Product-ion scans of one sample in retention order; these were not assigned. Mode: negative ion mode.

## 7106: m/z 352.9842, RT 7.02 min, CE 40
#mass I(rel)
96.9601 3103
115.0398 1665
120.9620 2821
148.9565 7808
216.9444 5416
216.9916 4041
253.0523 1808
264.9932 3230
266.9867 8161
285.2076 4389
292.9905 2866
300.9889 3058
312.9885 4763
332.9858 10000

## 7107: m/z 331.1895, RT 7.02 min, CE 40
#mass I(rel)
207.1017 865
233.1180 829
240.9922 928
244.9867 795
250.9940 740
264.9935 823
271.0020 1031
290.9909 4785
300.9825 1477
301.0198 609
302.9886 798
310.9912 1990
313.1812 602
331.1944 10000

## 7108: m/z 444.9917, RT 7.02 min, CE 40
#mass I(rel)
104.9527 4438
110.9747 4111
112.9855 3118
214.0951 4573
214.1219 10000
240.9324 2343
300.9774 2158
308.9201 1732
364.9914 2793
376.9872 1759
384.9954 2942
405.0012 2905
425.0024 4224
444.9973 8428

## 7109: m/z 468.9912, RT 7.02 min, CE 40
#mass I(rel)
112.9844 4500
139.8552 896
214.2378 3279
214.2636 10000
264.9930 1166
300.9987 3567
333.2103 1691
369.0024 1227
388.9943 2388
401.2096 797
408.9932 1490
428.9906 2379
449.0057 3384

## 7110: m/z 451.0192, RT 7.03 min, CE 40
#mass I(rel)
110.9747 10000
178.9489 3149
178.9646 4691
214.2368 9966
214.2744 3464
266.9880 2676
300.9989 5064
350.9910 2975
362.9905 2487
364.9875 2571
370.9992 4953
390.9929 6783
410.9915 8647
430.9960 5387

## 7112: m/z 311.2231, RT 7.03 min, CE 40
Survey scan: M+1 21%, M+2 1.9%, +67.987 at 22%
#mass I(rel)
57.0334 292
87.0440 845
139.1136 167
146.9603 994
171.1021 465
174.9554 1847
201.1157 167
215.9344 455
223.1700 2874
225.1529 141
235.1702 263
275.2026 339
293.2122 815
311.2229 10000

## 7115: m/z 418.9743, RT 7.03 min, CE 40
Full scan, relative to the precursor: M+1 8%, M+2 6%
#mass I(rel)
118.9921 968
168.9888 9772
216.9905 652
218.9861 10000
268.9867 2091
290.9891 922
294.9880 676
300.9823 3810
302.9884 1067
314.9933 675
338.9948 1767
358.9976 2025
378.9915 2661
398.9995 2635

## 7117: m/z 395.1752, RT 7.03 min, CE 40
#mass I(rel)
96.9595 898
102.9476 3972
146.9377 5181
160.9775 796
190.9280 5581
193.0864 954
300.9931 1925
314.9930 1362
326.9920 871
328.9871 779
334.9957 1273
354.9915 1954
375.0007 1993
395.1726 10000

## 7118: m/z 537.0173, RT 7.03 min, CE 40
#mass I(rel)
70.0313 1938
112.9844 8545
155.0264 1699
168.8719 1919
171.0038 2043
300.9872 10000
333.2087 2258
436.9866 2234
476.9974 3076
497.0145 3225
537.0096 4358

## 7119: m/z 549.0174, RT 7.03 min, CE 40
#mass I(rel)
102.9707 1165
214.1760 6313
214.2028 10000
300.9821 4695
362.2076 1046
429.3270 1287
448.9958 1230
508.9990 1406
529.0297 1052
549.0201 3916

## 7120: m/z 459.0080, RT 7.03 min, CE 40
#mass I(rel)
71.9297 795
109.0166 741
214.9887 10000
300.9766 1371
302.9910 1481
338.9941 856
349.0183 758
390.9874 901
399.0039 1438
418.9955 2163
438.9996 2693
459.0048 7583

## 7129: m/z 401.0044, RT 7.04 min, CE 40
#mass I(rel)
112.9858 3535
216.9931 1496
256.9867 1333
264.9917 2520
266.9884 2130
290.9920 1790
300.9882 10000
314.9930 1540
320.9988 2188
333.2057 6852
340.9931 5461
352.9897 3023
360.9988 3881
380.9951 5234

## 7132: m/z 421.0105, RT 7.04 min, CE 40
#mass I(rel)
120.9620 2692
148.9561 10000
216.9471 4055
264.9923 2111
284.9359 3971
292.9865 1812
314.9903 1964
320.9991 2052
340.9929 2892
352.9904 1452
353.2404 1536
360.9947 3129
380.9858 2797
400.9977 6400

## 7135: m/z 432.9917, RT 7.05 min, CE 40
#mass I(rel)
152.9962 4679
240.9930 2730
278.9909 2635
300.9818 10000
306.9843 2684
312.9929 2865
313.2427 8026
324.9916 4355
352.9867 4089
364.9872 4047
365.1967 2867
373.0035 7250
392.9980 7429
412.9964 8742

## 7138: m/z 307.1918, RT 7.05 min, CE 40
#mass I(rel)
102.9557 10000
112.9845 1105
170.9437 955
190.9933 341
216.9909 388
226.9951 469
240.9932 513
247.0025 475
266.9857 1604
278.9901 638
286.9973 712
289.1814 953
300.9880 1361
307.1911 3977

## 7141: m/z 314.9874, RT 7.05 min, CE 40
#mass I(rel)
91.0210 3881
110.9746 10000
150.9549 2784
178.9502 3534
178.9944 1869
215.1080 8015
221.1559 1573
228.9923 2814
247.0017 1526
266.9851 7546
283.1143 3073
294.9858 5428
296.2349 1749
301.0048 1724

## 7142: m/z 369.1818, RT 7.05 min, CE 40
#mass I(rel)
136.9328 2252
146.9622 1915
164.9268 10000
174.9562 3726
232.9173 3252
288.9927 1588
301.0073 1758
302.9896 1523
308.9958 2032
311.2271 2091
328.9912 4734
340.9855 1494
348.9967 5200
369.1848 7153

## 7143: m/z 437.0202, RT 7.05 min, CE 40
#mass I(rel)
136.9327 2591
164.9268 8929
174.9569 3430
242.9470 3010
288.9905 2634
290.9901 3953
300.9955 6024
308.9976 2715
328.9882 2513
336.9948 3220
356.9966 5263
376.9949 10000
396.9935 8619
417.0000 8641

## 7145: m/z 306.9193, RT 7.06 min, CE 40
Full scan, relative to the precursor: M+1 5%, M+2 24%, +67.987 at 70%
#mass I(rel)
102.9556 10000
112.9845 1241
170.9454 793
216.1033 1919
216.9912 355
226.9936 417
238.9355 526
238.9953 416
240.9912 583
247.0006 475
266.9846 1461
286.9979 941
289.1848 790
300.9964 564

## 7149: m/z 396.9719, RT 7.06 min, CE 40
#mass I(rel)
90.9330 1151
96.9599 1633
192.9307 1582
213.9799 10000
230.9882 1183
240.9912 1116
280.9865 1137
290.9853 2573
300.9800 2126
328.9900 1614
330.9804 5801
336.9966 1957
356.9873 4238
376.9929 5518

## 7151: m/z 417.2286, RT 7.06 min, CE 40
#mass I(rel)
85.0655 808
216.2624 2432
259.1747 904
288.9925 603
290.9886 712
301.0015 670
328.9870 691
336.9939 574
356.9901 1382
373.2387 1759
376.9952 1877
396.9910 2622
399.0677 797
417.2293 10000

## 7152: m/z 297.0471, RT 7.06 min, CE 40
#mass I(rel)
92.9277 1958
132.9809 1146
149.0088 10000
160.9780 2524
190.9941 930
214.9839 7363
215.0093 1196
228.9672 1397
228.9927 4358
248.9991 1970
256.9880 5038
264.9846 4392
276.9946 6809
281.0179 1585

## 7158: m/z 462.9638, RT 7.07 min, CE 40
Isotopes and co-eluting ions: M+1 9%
#mass I(rel)
102.9486 2061
112.9852 1783
146.9393 2754
168.9887 8569
190.9303 2029
218.9861 9551
268.9869 2708
301.0008 3760
382.9980 1074
395.1817 2764
402.9919 2113
418.9734 10000
423.0032 2300
443.0029 1282

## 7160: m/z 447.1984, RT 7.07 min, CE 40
#mass I(rel)
112.9845 1293
118.9653 445
146.9603 4990
152.9951 670
174.9555 10000
216.8366 367
216.8639 356
225.0100 339
242.9435 4709
310.9316 700
311.2234 589
333.2032 535
379.2087 692
426.9942 373

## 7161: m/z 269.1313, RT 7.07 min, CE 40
#mass I(rel)
62.9630 10000
116.9960 643
132.9795 554
154.9938 320
182.9897 468
188.9993 367
200.9982 334
207.1781 873
209.0036 319
228.9881 2295
229.0142 278
240.9894 1077
248.9982 1648
251.1653 976

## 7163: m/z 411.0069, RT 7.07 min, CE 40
#mass I(rel)
204.9885 706
264.9923 709
300.9887 1519
302.9904 1683
304.9882 1953
330.9890 2103
340.9850 818
342.9827 733
343.2548 905
344.9823 784
350.9865 3342
370.9987 2700
390.9946 4492
411.0030 10000

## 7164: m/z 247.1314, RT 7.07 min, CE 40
#mass I(rel)
110.9746 1953
130.9931 643
140.9966 623
150.9537 1201
178.9507 1709
178.9606 421
178.9916 2294
179.1436 1780
198.9993 1395
206.9873 1547
213.9831 1881
214.0092 1460
226.9929 3118
247.1314 10000

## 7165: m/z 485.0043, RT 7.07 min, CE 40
#mass I(rel)
112.9854 4089
134.0373 3571
160.0168 2944
175.0389 9884
193.0523 3343
213.8957 1861
213.9608 6943
214.0021 10000
300.9718 2204
301.0042 2854
378.9842 3150
424.9912 3230
444.9907 3459
465.0029 7252

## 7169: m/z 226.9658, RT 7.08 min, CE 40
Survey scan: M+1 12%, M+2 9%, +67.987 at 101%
#mass I(rel)
86.9934 729
102.9884 972
114.9878 1803
130.9827 7788
140.9964 699
142.9929 975
158.9778 10000
163.0000 1009
178.9916 1418
181.0727 601
187.0010 452
206.9893 1267
207.0082 605
210.9751 473

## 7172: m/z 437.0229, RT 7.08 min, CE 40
#mass I(rel)
136.9323 2931
164.9267 10000
174.9570 4657
232.9167 4592
252.9924 2222
288.9917 2195
290.9905 2773
300.9865 2872
316.9886 2786
336.9910 2450
356.9912 3221
376.9937 7437
396.9945 5385
416.9980 7849

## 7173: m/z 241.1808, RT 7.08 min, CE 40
#mass I(rel)
92.9950 320
104.9527 2925
110.9745 3687
112.9847 255
154.9916 1956
173.0036 318
192.9916 683
197.1550 468
200.9993 920
214.0006 3386
220.9865 2213
221.0058 900
225.0286 331
241.1806 10000

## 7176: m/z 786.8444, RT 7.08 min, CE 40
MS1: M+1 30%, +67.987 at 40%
#mass I(rel)
65.0855 8242
221.7519 9214
243.9462 7280
300.9653 10000
301.0124 9424
301.0290 9878
546.6693 9053

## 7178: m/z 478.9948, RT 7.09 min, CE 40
#mass I(rel)
120.8322 1229
238.9104 1479
246.2733 1630
292.9150 1639
300.9766 5898
301.0181 3223
350.9909 1843
358.7828 1477
390.9837 1722
398.9952 1921
418.9850 2184
438.9977 4304
458.9998 4292
478.9939 10000

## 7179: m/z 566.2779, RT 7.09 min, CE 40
#mass I(rel)
213.7875 678
213.9232 850
213.9389 3323
213.9644 8584
243.1016 931
244.1066 723
300.9680 1451
301.0102 1748
362.2866 685
364.6998 667
476.0119 767
498.2912 10000
498.3680 988
566.2800 2878

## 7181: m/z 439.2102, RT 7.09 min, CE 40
#mass I(rel)
85.0648 636
166.9239 277
215.2748 2255
264.9901 214
301.0011 395
302.9859 367
338.9906 405
352.9855 226
358.9889 433
378.9914 599
393.1585 705
398.9977 732
418.9975 541
439.2108 10000

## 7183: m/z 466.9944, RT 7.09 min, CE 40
#mass I(rel)
65.0496 1938
96.9598 6753
290.9898 3112
301.0047 6409
338.9897 3789
340.9860 4852
356.9854 2454
406.9848 2990
426.9882 4832
446.9933 10000

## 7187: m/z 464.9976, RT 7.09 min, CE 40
#mass I(rel)
96.9589 7318
112.9855 1749
214.0943 3436
214.1349 8441
214.1707 2969
214.2021 1441
300.9984 4223
338.9918 1864
376.9862 1571
384.9948 2470
404.9926 1629
424.9977 2798
444.9912 3310
464.9966 10000

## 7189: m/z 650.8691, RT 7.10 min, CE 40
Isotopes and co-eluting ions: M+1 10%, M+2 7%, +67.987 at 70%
#mass I(rel)
110.0098 1304
118.0903 1035
174.9573 2233
215.8159 10000
300.9929 3818
318.3697 1046
428.3601 1118

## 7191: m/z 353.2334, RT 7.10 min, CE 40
#mass I(rel)
96.9591 1449
120.9614 1189
148.9565 3562
215.9761 1337
216.0025 2086
216.9436 2175
266.9867 2423
285.2088 1940
291.2321 1494
292.9859 972
312.9925 989
332.9831 2522
335.2248 1235
353.2356 10000

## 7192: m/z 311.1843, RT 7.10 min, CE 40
#mass I(rel)
57.0334 291
87.0441 681
118.9651 797
146.9603 5410
171.1023 741
174.9555 10000
211.1339 609
223.1702 2257
225.1497 1067
242.9436 778
243.1965 1475
275.2018 360
293.2123 1864
311.1832 767

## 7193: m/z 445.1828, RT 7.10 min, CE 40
#mass I(rel)
104.9530 8515
110.9758 3375
112.9845 10000
187.0995 2418
240.9343 6015
290.9889 2348
301.0080 3449
331.1937 2880
364.9853 2890
377.1975 4020
384.9975 2838
403.1948 2311
404.9939 5189
424.9981 4646

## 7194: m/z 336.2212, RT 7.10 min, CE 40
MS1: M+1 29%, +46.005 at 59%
#mass I(rel)
79.9562 2617
94.9797 1958
103.9493 145
214.7796 2010
300.9851 551
318.2160 264
336.2218 10000

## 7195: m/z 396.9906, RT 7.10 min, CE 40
#mass I(rel)
79.9568 2398
90.9334 3263
96.9600 3211
182.0495 6589
192.9297 2471
290.9905 4131
300.9911 3965
328.9889 3678
329.2376 3261
330.9790 7034
336.2216 10000
337.2295 2756
356.9877 8491
376.9951 8244

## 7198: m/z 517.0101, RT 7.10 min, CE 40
#mass I(rel)
57.0338 1379
73.8907 1372
80.1086 1334
112.9851 3435
174.9575 2744
194.1440 1531
213.7780 10000
213.8177 5098
300.9884 3027
396.2914 1681
437.0045 1421
456.9928 1929

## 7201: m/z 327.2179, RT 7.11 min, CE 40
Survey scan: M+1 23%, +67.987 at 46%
#mass I(rel)
102.9478 3696
146.9378 3865
155.1085 1241
171.1039 1135
190.9279 2725
227.1286 2881
238.9959 796
240.9921 954
278.9905 1038
300.9685 856
301.0125 1082
306.9867 1970
309.2074 3059
327.2186 10000

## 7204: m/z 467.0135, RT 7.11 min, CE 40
#mass I(rel)
96.9596 1777
213.8562 10000
234.0354 545
290.9927 630
301.0000 2500
308.8952 630
340.9883 967
406.9902 1073
426.9968 768
446.9916 989

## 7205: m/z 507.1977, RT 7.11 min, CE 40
#mass I(rel)
166.9251 673
174.9571 1364
234.9123 876
284.9769 862
295.1400 663
300.9908 4753
302.9890 580
407.0005 681
426.9988 986
439.2112 10000
446.9991 1115
467.0003 1008
487.0068 1887
507.1944 4893

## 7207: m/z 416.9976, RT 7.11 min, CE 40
#mass I(rel)
85.0648 7677
218.0710 3469
259.1706 10000
288.9951 996
290.9915 1626
301.0055 781
328.9864 756
336.9937 1028
345.2438 2545
356.9848 1483
373.2393 4625
376.9950 2450
397.0003 3272
417.0017 4287

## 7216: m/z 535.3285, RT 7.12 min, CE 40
#mass I(rel)
59.0130 1698
71.0130 789
78.9585 1133
89.0239 1307
101.0243 892
300.9672 1564
301.0092 2947
309.2859 942
355.8607 822
445.2919 849
454.9884 1016
475.0050 947
515.0078 1256
535.3299 10000

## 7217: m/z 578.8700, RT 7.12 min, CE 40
#mass I(rel)
102.9557 9224
112.9855 4314
163.0306 942
180.9750 1169
215.0279 2316
215.0533 10000
238.9321 4868
277.3310 1005
301.0102 2328
306.9216 2343
307.1921 1097
336.8391 1101
518.2973 1459

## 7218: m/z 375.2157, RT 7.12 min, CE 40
#mass I(rel)
96.9592 963
102.9557 8228
112.9845 1746
170.9443 1082
213.8914 954
213.9167 3987
238.9319 2083
263.2388 726
300.9850 1292
314.9906 1426
331.2279 864
334.9930 1394
354.9893 2020
375.2173 10000

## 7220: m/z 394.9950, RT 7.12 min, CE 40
#mass I(rel)
102.9475 7856
146.9377 8477
190.9277 10000
214.7848 2671
214.7921 2844
214.8287 1520
221.7433 1401
255.0587 2347
300.9927 1921
314.9906 1807
334.9952 1860
354.9922 2030
374.9981 2803
394.9960 5430

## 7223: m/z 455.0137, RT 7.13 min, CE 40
#mass I(rel)
112.9847 10000
114.9895 3275
220.9264 4499
220.9516 3125
248.9641 2516
250.9668 2682
290.9899 2206
300.9889 3919
347.0009 2747
374.9930 4834
387.2578 4066
394.9942 5883
414.9965 6554
435.0077 7455

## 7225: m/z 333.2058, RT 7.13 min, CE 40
#mass I(rel)
87.0446 1013
96.9600 1017
112.9847 2452
139.1134 1761
193.0837 2001
216.9925 1281
264.9917 938
265.1475 1918
266.9857 2314
292.9911 1105
300.9930 1230
312.9977 1539
315.2011 1547
333.2066 10000

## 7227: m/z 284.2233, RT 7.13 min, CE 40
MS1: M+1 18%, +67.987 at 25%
#mass I(rel)
136.8894 357
148.9567 434
213.8071 2423
213.8334 3367
223.2068 2998
243.9941 343
264.9931 517
266.2160 565
266.7134 349
267.1967 1750
284.2234 10000

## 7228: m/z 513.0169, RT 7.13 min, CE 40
#mass I(rel)
104.9541 2590
110.9756 819
112.9858 2219
213.9331 10000
240.9324 866
300.9637 1107
301.0052 1853
308.9216 836
412.9976 1072
432.9965 718
452.9978 1017
472.9923 842
493.0046 1031
513.0181 2297

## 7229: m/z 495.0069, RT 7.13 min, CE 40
#mass I(rel)
86.9859 1061
96.9132 543
112.9847 3362
153.1436 562
154.9745 811
175.8601 548
213.9872 10000
222.9627 1385
269.2146 1125
290.9492 2578
300.9855 2859
414.9967 725
454.9912 745
475.0026 939

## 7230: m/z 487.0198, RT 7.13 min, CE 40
#mass I(rel)
52.0025 635
57.0338 596
214.1783 10000
300.9696 969
301.0077 1242
314.1280 639
330.9947 632
366.9864 764
386.9958 714
406.9938 743
426.9933 1387
443.3216 861
447.0021 1298
467.0009 1958

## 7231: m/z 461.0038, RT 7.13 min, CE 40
#mass I(rel)
50.0610 1495
198.7752 1820
211.1888 1626
214.0486 1648
214.1198 2437
214.1615 10000
214.1974 3281
214.2689 2220
300.9818 3331
352.9910 3244
380.9843 2595
400.9947 5410
421.0012 3392
440.9989 7226

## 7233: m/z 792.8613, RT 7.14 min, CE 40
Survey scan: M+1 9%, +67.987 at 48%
#mass I(rel)
61.0892 602
77.0543 633
78.0871 660
100.0955 629
132.0811 676
173.9974 624
213.7905 2222
213.8158 10000
279.0252 637
300.9796 2964
769.7485 685

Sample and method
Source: Triticum aestivum
Mass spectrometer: Thermo Q Exactive HF-X Orbitrap
Method: negative polarity, C18
Strain: Zhoumai 22
Extract: 80% methanol
Material: grain
This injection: cultivar: ZM22; sample source: wheat grains
Dataset: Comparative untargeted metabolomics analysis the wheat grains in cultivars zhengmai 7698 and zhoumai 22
